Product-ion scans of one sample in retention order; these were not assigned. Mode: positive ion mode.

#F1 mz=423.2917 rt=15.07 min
423.2923, int 100
401.4520, int 6
397.2220, int 5
391.2137, int 5
407.7305, int 4
57.0687, int 4
359.1662, int 3
414.2525, int 3
407.1193, int 2
257.2674, int 2
404.8807, int 2
387.2973, int 2
406.8465, int 1
409.8963, int 1
377.1821, int 1

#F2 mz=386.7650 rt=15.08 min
386.7643, int 100
257.1544, int 10
295.1941, int 8
135.0831, int 4
191.1402, int 3
192.1484, int 3
60.0812, int 2
297.1665, int 2
258.1566, int 2
304.9361, int 1
258.8148, int 1
293.1759, int 1
298.1175, int 1
369.1466, int 1
355.1799, int 1
350.2745, int 1
313.2155, int 1
296.1996, int 1
370.7581, int 1
240.7636, int 1
215.1372, int 1

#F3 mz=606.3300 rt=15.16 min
606.3298, int 100
588.1589, int 5
496.5627, int 5
474.5305, int 5
604.7953, int 5
562.9789, int 5
535.8937, int 5
556.1084, int 5
604.4227, int 5
578.8573, int 5
602.3596, int 5
102.0695, int 5
479.3636, int 5
604.1559, int 5
602.5706, int 5
490.0455, int 5
273.8181, int 4
133.0871, int 4
582.3425, int 3
563.1312, int 3

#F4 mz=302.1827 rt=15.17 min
302.1827, int 100
146.0892, int 2
172.0992, int 2
285.0398, int 2
248.0751, int 1
271.0066, int 1

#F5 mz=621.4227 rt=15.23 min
621.4205, int 100
608.3111, int 8
619.6660, int 4
574.9166, int 4
445.9472, int 4
610.0262, int 4
619.7982, int 4
315.1741, int 4
533.9897, int 4
614.1674, int 4
619.3286, int 3
533.2914, int 3
89.0599, int 3
415.0337, int 3
619.0036, int 2
309.1756, int 2
597.8270, int 2
610.6235, int 2
590.3181, int 2
604.3409, int 2
614.8745, int 2

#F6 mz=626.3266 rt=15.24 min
626.3347, int 100
606.1545, int 9
606.1100, int 8
554.2335, int 8
605.1661, int 8
610.3658, int 8
600.4567, int 7
611.0454, int 7
622.8882, int 6
575.6727, int 6
590.5872, int 4
607.9588, int 4
512.1175, int 4
596.2437, int 3
73.0631, int 3
603.5446, int 2
441.2673, int 2
619.4561, int 2
587.4941, int 2
424.9087, int 2
601.7868, int 2
602.2086, int 2

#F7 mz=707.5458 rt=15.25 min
707.5447, int 100
184.0714, int 8
692.4280, int 7
673.7745, int 6
703.6559, int 6
705.5071, int 6
577.9996, int 6
700.5690, int 6
629.3179, int 5
73.0638, int 4
457.8340, int 4
389.0375, int 4
175.0890, int 4
89.0572, int 4
265.1676, int 3
540.8264, int 3
131.0746, int 3

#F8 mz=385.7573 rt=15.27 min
385.7558, int 100
364.2263, int 5
257.1518, int 5
353.1073, int 4
317.1119, int 3
293.1839, int 3
353.2231, int 2
313.2221, int 2
369.2800, int 2
351.2827, int 2
353.1582, int 1
342.1917, int 1
290.0427, int 1
294.1779, int 1
123.0481, int 1
369.6641, int 1
135.0780, int 1
191.1404, int 1
376.1971, int 1
133.0818, int 1
377.4138, int 1
340.1864, int 1

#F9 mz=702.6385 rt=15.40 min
333.3376, int 100
332.3333, int 81
334.3423, int 12
58.0652, int 6
87.0423, int 5
335.3442, int 5
242.2740, int 3
89.0610, int 3
240.2690, int 2
184.0728, int 2

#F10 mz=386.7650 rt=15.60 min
295.1952, int 100
294.1848, int 16
293.1811, int 16
296.1990, int 16
86.0974, int 15
283.2596, int 9
163.0169, int 9
57.0703, int 5
57.0577, int 5
135.0794, int 5
189.1627, int 5
67.0552, int 4
186.1283, int 4
222.0177, int 3
258.1381, int 3
71.0873, int 3
125.0007, int 3
85.1014, int 2
203.0318, int 2
105.0691, int 2
166.0618, int 2
95.0154, int 2

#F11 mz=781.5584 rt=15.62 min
781.5577, int 100
184.0743, int 3
300.2945, int 1
86.0972, int 1
476.2289, int 1
756.5562, int 1
301.1371, int 1
759.3415, int 1
613.3420, int 1
59.0505, int 1
755.2163, int 1
398.2559, int 1
190.1202, int 1

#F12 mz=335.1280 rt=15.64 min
335.1281, int 100
92.0585, int 16
242.2747, int 5
106.0869, int 5
292.2629, int 2
247.2010, int 1
239.1475, int 1
92.0916, int 1
211.1001, int 1

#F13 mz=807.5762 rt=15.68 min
184.0744, int 100
807.5775, int 11
185.0766, int 10
104.1077, int 5
748.5143, int 4
720.1089, int 4
781.6134, int 4
55.0547, int 4
133.0853, int 3
425.4448, int 3
728.5268, int 3
146.9834, int 2
212.2370, int 2
71.0717, int 2
80.0553, int 2
803.3138, int 2
478.3300, int 2
87.0432, int 2

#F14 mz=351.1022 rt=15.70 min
89.0581, int 100
287.0035, int 93
239.0940, int 83
270.1894, int 72
131.0805, int 66
85.0651, int 61
266.2449, int 50
123.1208, int 44
197.0614, int 44
210.1459, int 37
240.9512, int 36
305.2519, int 32
246.9925, int 17
333.9722, int 12
139.1099, int 12

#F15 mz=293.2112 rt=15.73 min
293.2080, int 100
217.0544, int 64
237.0374, int 53
175.1453, int 42
261.0440, int 41
177.0024, int 40
211.0990, int 34
275.1812, int 33
217.0119, int 30
219.1796, int 27
105.0690, int 26
129.0238, int 18
210.9826, int 15
205.1630, int 15
96.9917, int 10
109.0987, int 10
265.1939, int 8
64.9767, int 5
191.1415, int 4
218.0060, int 4
177.0402, int 2

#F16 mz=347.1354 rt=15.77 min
216.9996, int 100
235.0094, int 31
91.0567, int 24
254.2871, int 15
291.0703, int 12
255.2891, int 10
149.0228, int 6
217.9986, int 6
58.0641, int 6
173.0103, int 6
92.0565, int 6
134.0956, int 6
57.0712, int 5
347.1320, int 4
143.0552, int 4
145.0550, int 4
115.0633, int 3
265.1525, int 3
86.9901, int 3
311.1520, int 2
85.1016, int 2

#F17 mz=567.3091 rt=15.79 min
301.1424, int 100
289.1557, int 81
133.0859, int 14
58.0660, int 8
100.0744, int 7
220.9364, int 6
279.2191, int 4
523.3046, int 3
493.2997, int 3
89.0635, int 3
365.2656, int 3
244.2262, int 3
233.0973, int 3
313.1414, int 3
567.3159, int 3
289.1215, int 2
479.3354, int 2
474.3199, int 2
245.0824, int 2
253.9695, int 2
531.3675, int 2

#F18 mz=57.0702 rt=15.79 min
56.9341, int 100
57.0454, int 76
57.0704, int 45
56.9644, int 15

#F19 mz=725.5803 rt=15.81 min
301.1423, int 100
447.4315, int 18
666.4821, int 15
542.4929, int 11
175.1105, int 5
448.6568, int 4
135.0813, int 4
86.0683, int 4
309.7697, int 4
86.0981, int 3
67.0542, int 3
220.0676, int 3
406.7838, int 2
478.3270, int 2
695.0410, int 2
55.0554, int 2
121.1008, int 2
89.0601, int 2
83.0461, int 2
664.1642, int 2
69.0309, int 2
447.3637, int 2

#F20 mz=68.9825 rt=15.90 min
69.0328, int 100
69.0618, int 6

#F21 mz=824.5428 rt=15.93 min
756.5544, int 100
697.4799, int 30
86.0978, int 13
146.9818, int 13
754.5449, int 8
757.5565, int 7
573.4867, int 6
87.0441, int 6
478.3311, int 6
551.5084, int 5
698.4838, int 4
110.1112, int 3
89.0606, int 3
505.1799, int 3
616.3442, int 3
270.0295, int 3
400.2122, int 3
81.0689, int 3
471.2898, int 3
500.3043, int 3
309.0719, int 2
123.1165, int 2

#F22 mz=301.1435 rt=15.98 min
301.1449, int 100
246.1749, int 26
165.9739, int 25
69.0724, int 19
109.1007, int 18
173.1315, int 12
229.9566, int 12
237.1485, int 8
154.1487, int 5
91.0878, int 4
268.9795, int 4
69.0933, int 1

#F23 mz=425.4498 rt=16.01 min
425.4481, int 100
214.2549, int 18
186.2224, int 11
57.0702, int 7
71.0881, int 3
83.0902, int 2
85.1003, int 2
358.3590, int 1
260.0668, int 1
270.3213, int 1
363.0028, int 1
349.2539, int 1
296.0750, int 1
133.0822, int 1

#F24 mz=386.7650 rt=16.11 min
295.1960, int 100
86.0972, int 22
293.1808, int 15
296.1995, int 14
286.2741, int 6
83.0839, int 5
163.0139, int 4
285.2710, int 3
208.9189, int 3
57.0715, int 3
125.0029, int 3
72.0814, int 3
330.1990, int 3
295.2719, int 3
189.1665, int 3
284.2659, int 2
281.2726, int 2
236.9818, int 2
71.0847, int 2
166.0584, int 2
153.1094, int 2

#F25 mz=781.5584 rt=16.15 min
781.5575, int 100
734.5703, int 1
696.4448, int 1
756.6595, int 1
754.5396, int 1
722.4877, int 1
723.4784, int 1

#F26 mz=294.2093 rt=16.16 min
294.2101, int 100
248.2340, int 25
112.0363, int 21
149.0274, int 16
147.0486, int 12
264.0551, int 10
88.0490, int 6
105.0689, int 5

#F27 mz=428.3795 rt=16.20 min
309.2807, int 100
428.3766, int 38
71.0862, int 10
57.0683, int 9
284.2891, int 5
58.0672, int 5
99.0603, int 5
74.0516, int 5
360.3327, int 4
267.1660, int 3
104.1072, int 3
155.0163, int 3
140.1532, int 2
346.9741, int 2
143.1245, int 2
98.0488, int 2
85.1002, int 2
373.3500, int 2
89.0077, int 2
129.0916, int 2
95.0320, int 2
339.3404, int 2

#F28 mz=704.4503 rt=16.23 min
184.0739, int 100
645.3777, int 47
521.3824, int 42
704.4501, int 26
86.0972, int 14
613.3484, int 9
185.0787, int 7
146.9832, int 5
489.3538, int 4
133.0864, int 4
254.1444, int 4
686.5656, int 3
209.1155, int 3
688.9959, int 3
69.0670, int 3
158.0905, int 3
125.0010, int 3
348.3122, int 2
553.5087, int 2
229.1093, int 2
478.3341, int 2

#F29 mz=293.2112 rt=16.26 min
293.2109, int 100
149.0243, int 79
129.0640, int 60
184.1775, int 36
71.0834, int 23
99.0799, int 21
226.1779, int 16
229.1878, int 8
246.2227, int 4
233.1612, int 4

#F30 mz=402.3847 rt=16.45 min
402.3877, int 100
185.0824, int 40
129.0187, int 21
139.0016, int 19
295.1961, int 19
340.3600, int 11
366.3521, int 11
61.0271, int 8
384.3648, int 8
57.0677, int 7
86.0955, int 5
300.2921, int 5
88.0737, int 4
283.2639, int 4
211.2055, int 4
347.1862, int 4
124.0760, int 4
259.1531, int 4
119.0498, int 4
164.9779, int 4
273.1691, int 4
80.9496, int 4

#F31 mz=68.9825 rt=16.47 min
68.9819, int 100

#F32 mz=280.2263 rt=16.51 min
280.2275, int 100
111.1135, int 33
107.0839, int 24
247.9548, int 21
178.0310, int 8
222.0690, int 2

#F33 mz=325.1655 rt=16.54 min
325.1636, int 100
57.0689, int 39
275.1875, int 20
111.1135, int 11
307.1726, int 6
249.9547, int 6
123.1132, int 4
292.8561, int 3
247.8906, int 3
111.1362, int 1

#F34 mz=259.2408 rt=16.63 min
91.0513, int 100
197.0297, int 72
71.0846, int 53
85.1008, int 43
198.2247, int 41
57.0713, int 38
84.9604, int 32
74.0589, int 25
224.0506, int 13
215.1927, int 11
231.2531, int 8
180.9643, int 7
241.2479, int 6
197.0687, int 3

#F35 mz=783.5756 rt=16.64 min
184.0745, int 100
783.5731, int 47
185.0785, int 18
600.5054, int 17
724.4981, int 15
146.9821, int 14
147.9837, int 6
578.5267, int 6
723.4977, int 4
86.0942, int 4
599.5046, int 4
451.3103, int 4
123.0787, int 3
71.0694, int 3
239.2449, int 3
104.1097, int 3
370.3349, int 2
552.2437, int 2
479.3360, int 2

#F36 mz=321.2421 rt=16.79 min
321.2445, int 100
225.1540, int 70
278.8187, int 43
83.0844, int 36
143.1066, int 33
111.0813, int 30
81.0688, int 29
96.9211, int 20
303.2456, int 17
98.9739, int 17
205.1581, int 12
303.1186, int 9
274.8988, int 9
158.9971, int 9
202.9333, int 5
219.8273, int 5
275.2076, int 5
253.8607, int 5
227.2509, int 4
243.1300, int 3
257.0937, int 3
278.8950, int 3

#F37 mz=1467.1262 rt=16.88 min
1467.1213, int 100
184.0745, int 81
734.5715, int 38
733.5606, int 26
732.5560, int 20
735.5779, int 14
185.0735, int 7
86.0982, int 7
186.0830, int 2

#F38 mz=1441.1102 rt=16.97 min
1441.1086, int 100
184.0739, int 77
706.5385, int 25
707.5452, int 21
735.5688, int 14
734.5689, int 14
186.0800, int 4
198.0925, int 3
185.0767, int 3
708.5585, int 3
728.5171, int 2
720.5631, int 2
706.3928, int 2
1410.4630, int 2
713.4343, int 2

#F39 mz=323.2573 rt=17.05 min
155.0744, int 100
303.2932, int 82
57.0682, int 66
87.0057, int 53
58.0643, int 45
209.1551, int 45
221.1476, int 28
249.0060, int 11
275.2266, int 10
112.8744, int 7

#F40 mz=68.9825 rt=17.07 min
69.0674, int 100

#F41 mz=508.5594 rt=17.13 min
508.5594, int 100
214.2524, int 3
360.1852, int 2
139.1146, int 1
84.0872, int 1
212.1456, int 1

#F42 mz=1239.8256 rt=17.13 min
1239.8254, int 100
755.5389, int 18
754.5363, int 9
756.5580, int 4
1068.5184, int 3
754.9877, int 2
754.5964, int 2
760.7673, int 1
410.4001, int 1
934.6451, int 1
1232.9905, int 1
772.3227, int 1

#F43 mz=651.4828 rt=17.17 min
337.2382, int 100
104.1101, int 17
651.4762, int 11
478.3258, int 9
606.2887, int 4
596.8391, int 4
539.3453, int 4
89.0625, int 4
225.0949, int 4
146.9821, int 3
628.3500, int 3
550.2568, int 3
81.0684, int 2
483.2803, int 2

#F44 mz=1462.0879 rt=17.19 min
1462.0848, int 100
728.5227, int 61
756.5542, int 56
184.0732, int 38
757.5584, int 16
729.5250, int 14
669.4484, int 8
706.5434, int 8
697.4791, int 6
198.0904, int 6
86.0977, int 5
713.4843, int 5
704.5535, int 5
670.4354, int 5
730.5378, int 5
146.9820, int 4
755.5342, int 4
702.4836, int 4
748.5892, int 4
754.5421, int 4
735.5697, int 4
546.4663, int 3

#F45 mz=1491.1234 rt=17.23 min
1491.1194, int 100
184.0720, int 4
732.5551, int 1
757.5061, int 1
67.8959, int 1
478.3240, int 1

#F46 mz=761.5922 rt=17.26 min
184.0744, int 100
185.0784, int 15
761.5913, int 12
478.3260, int 3
87.0978, int 2

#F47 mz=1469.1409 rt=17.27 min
1469.1403, int 100
184.0745, int 78
734.5731, int 36
735.5779, int 28
749.5884, int 4
60.0809, int 3
86.0958, int 3
733.5630, int 2
736.5800, int 2
496.3363, int 2

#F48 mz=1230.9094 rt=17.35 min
184.0745, int 100
1230.9077, int 72
735.5740, int 41
496.3419, int 32
734.5723, int 25
497.3461, int 16
498.3553, int 6
185.0755, int 5
736.5709, int 3
1060.2301, int 3
1092.7471, int 3
124.9979, int 2
867.0996, int 2

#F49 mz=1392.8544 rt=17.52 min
1392.8517, int 100
756.5516, int 11
698.7733, int 4
757.5520, int 2
543.1057, int 2
1370.9883, int 2
928.5568, int 2
1207.8458, int 2
657.5297, int 1
758.1797, int 1
1390.5679, int 1
293.0390, int 1
1351.8722, int 1

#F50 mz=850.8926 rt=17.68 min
454.4846, int 100
453.4805, int 94
397.4181, int 91
398.4212, int 79
186.2260, int 5
399.4270, int 5
370.3957, int 4
481.5113, int 4
540.3170, int 4
782.5690, int 3
71.0847, int 3
369.3920, int 3
456.8545, int 3
479.3295, int 3
253.0453, int 3
599.5015, int 2
397.3634, int 2
453.4387, int 2

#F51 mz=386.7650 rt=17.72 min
295.1954, int 100
86.0969, int 12
296.2002, int 8
294.1884, int 7
125.0013, int 7
222.0193, int 5
163.0157, int 5
385.2646, int 4
293.1797, int 3
193.1241, int 3
181.0250, int 3
377.7664, int 3
95.0814, int 2
259.1469, int 2
354.1654, int 2
323.2257, int 2

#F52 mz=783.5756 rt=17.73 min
184.0742, int 100
783.5743, int 22
724.4935, int 11
146.9818, int 11
600.5080, int 9
185.0778, int 9
60.0782, int 3
86.0964, int 2
87.0997, int 2
578.5220, int 2
601.5151, int 2

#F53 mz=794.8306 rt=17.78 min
397.4178, int 100
398.4227, int 88
184.0736, int 9
186.2230, int 8
188.0986, int 6
399.4229, int 5
478.3331, int 4
551.5148, int 4
342.3544, int 4
370.3778, int 3
342.3130, int 3
709.7759, int 3
397.9029, int 3
600.4922, int 2
735.5009, int 2
393.2081, int 2
721.4844, int 2
421.2628, int 2
757.5574, int 2
263.1652, int 2
538.2933, int 2
736.5016, int 2

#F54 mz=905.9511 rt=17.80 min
905.9500, int 100
453.4825, int 11
902.9292, int 6
344.1942, int 4
453.4055, int 3
717.4722, int 2
897.0181, int 1
874.5500, int 1
292.0686, int 1
163.1074, int 1
734.5764, int 1
737.5414, int 1
904.0281, int 1
509.4044, int 1

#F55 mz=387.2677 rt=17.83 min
295.1957, int 100
296.1995, int 25
86.0972, int 14
125.0012, int 4
57.0690, int 4
239.2397, int 4
293.1772, int 3
87.1003, int 3
163.0152, int 3
222.0227, int 2
297.1969, int 2

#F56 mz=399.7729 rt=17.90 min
321.2121, int 100
295.1945, int 19
71.0866, int 11
322.2181, int 9
86.0965, int 9
319.1938, int 7
296.2008, int 6
186.2249, int 6
320.1975, int 6
399.7715, int 5
222.0206, int 4
132.0308, int 4
158.1886, int 4
129.1119, int 4
179.1796, int 4
239.2429, int 3
381.8529, int 3
161.0275, int 3
293.1765, int 3
125.0018, int 3
136.9305, int 3
241.0919, int 3

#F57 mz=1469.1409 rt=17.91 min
1469.1437, int 100
184.0760, int 56
734.5721, int 41
735.5771, int 39
748.5913, int 6
198.0896, int 5
86.0957, int 4
185.0739, int 3
749.5927, int 2
734.6435, int 2
820.6599, int 2
736.5700, int 1

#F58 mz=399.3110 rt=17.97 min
399.3109, int 100
321.2129, int 41
319.1966, int 24
295.1958, int 11
86.0970, int 8
161.0291, int 6
163.0147, int 3
336.1979, int 3
85.1006, int 2
338.9067, int 2
71.0856, int 2
170.1908, int 2
336.1609, int 2
109.1012, int 2
181.0265, int 2
296.2008, int 2
212.9804, int 2
95.0847, int 2
320.1990, int 1
368.1869, int 1
293.2139, int 1
158.9955, int 1

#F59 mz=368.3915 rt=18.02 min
368.3908, int 100
319.0362, int 14
335.9263, int 7
336.8629, int 3
345.1438, int 3
351.7016, int 3
336.1752, int 2
320.0361, int 2
287.0023, int 2
352.1740, int 1
352.3711, int 1
336.9748, int 1
98.0661, int 1
319.3512, int 1
335.8305, int 1
336.0589, int 1
336.2630, int 1
337.1429, int 1
336.1397, int 1

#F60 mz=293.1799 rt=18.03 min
293.1813, int 100
84.9605, int 17
71.0842, int 14
83.0171, int 10
217.9389, int 7
275.9684, int 6
238.8997, int 6
196.8592, int 6
57.0711, int 5
88.9756, int 5
212.9395, int 4
117.9256, int 4
105.0032, int 4
242.8811, int 4
271.1903, int 4
256.9556, int 4
166.8728, int 3
246.9221, int 3
97.9672, int 3
171.0006, int 3
80.9965, int 3
246.9632, int 2

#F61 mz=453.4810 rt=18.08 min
453.4804, int 100
186.2223, int 16
71.0850, int 14
214.2551, int 8
242.2859, int 8
311.9810, int 3
236.9435, int 2
57.0683, int 2
389.8827, int 2
300.2269, int 1
356.8199, int 1
210.9937, int 1
282.2523, int 1
133.0879, int 1
367.8195, int 1
330.2863, int 1
281.0350, int 1
214.9229, int 1

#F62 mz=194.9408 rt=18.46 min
84.9596, int 100
147.0211, int 21
119.0098, int 18
177.0359, int 16
163.0191, int 15
130.9490, int 14
133.0246, int 11
130.9863, int 10
118.9478, int 9
124.1112, int 9
148.9582, int 8
81.9510, int 8
58.0657, int 7
116.9309, int 7
150.9518, int 7
135.0424, int 6
163.0011, int 6
177.0510, int 6
64.9769, int 6
152.9334, int 6
114.9641, int 6
137.8875, int 5

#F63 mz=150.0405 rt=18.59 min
119.9874, int 100
117.9721, int 85
150.0404, int 77
117.9887, int 62
102.9475, int 46
132.0278, int 29
84.9586, int 21
85.9631, int 21
119.9502, int 19
116.9863, int 16
87.9616, int 14
104.9625, int 12
100.9303, int 10
102.0183, int 9
105.9735, int 9
89.9390, int 8
85.9464, int 7
115.9527, int 5
71.9302, int 5
99.9605, int 4
56.9421, int 4
131.9134, int 4

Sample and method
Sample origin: Mus musculus
Acquired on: 6545 Q-TOF LC/MS
Preparation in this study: BALF extracted with chloroform-methanol-water (1:3:1); LC-MS/MS on Agilent 6545 Q-TOF, Poroshell 120 SB-C18 column (2.1x100 mm, 2.7 um), positive mode.
Study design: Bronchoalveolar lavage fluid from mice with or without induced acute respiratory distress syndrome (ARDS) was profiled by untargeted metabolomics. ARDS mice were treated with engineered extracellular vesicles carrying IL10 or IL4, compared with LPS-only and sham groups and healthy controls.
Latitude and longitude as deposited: 40.00 N, 83.02 W
Treatment: sham (no EV treatment)
Health: ARDS model
Material: bronchoalveolar lavage fluid
Extract: chloroform-methanol-water (1:3:1)
Data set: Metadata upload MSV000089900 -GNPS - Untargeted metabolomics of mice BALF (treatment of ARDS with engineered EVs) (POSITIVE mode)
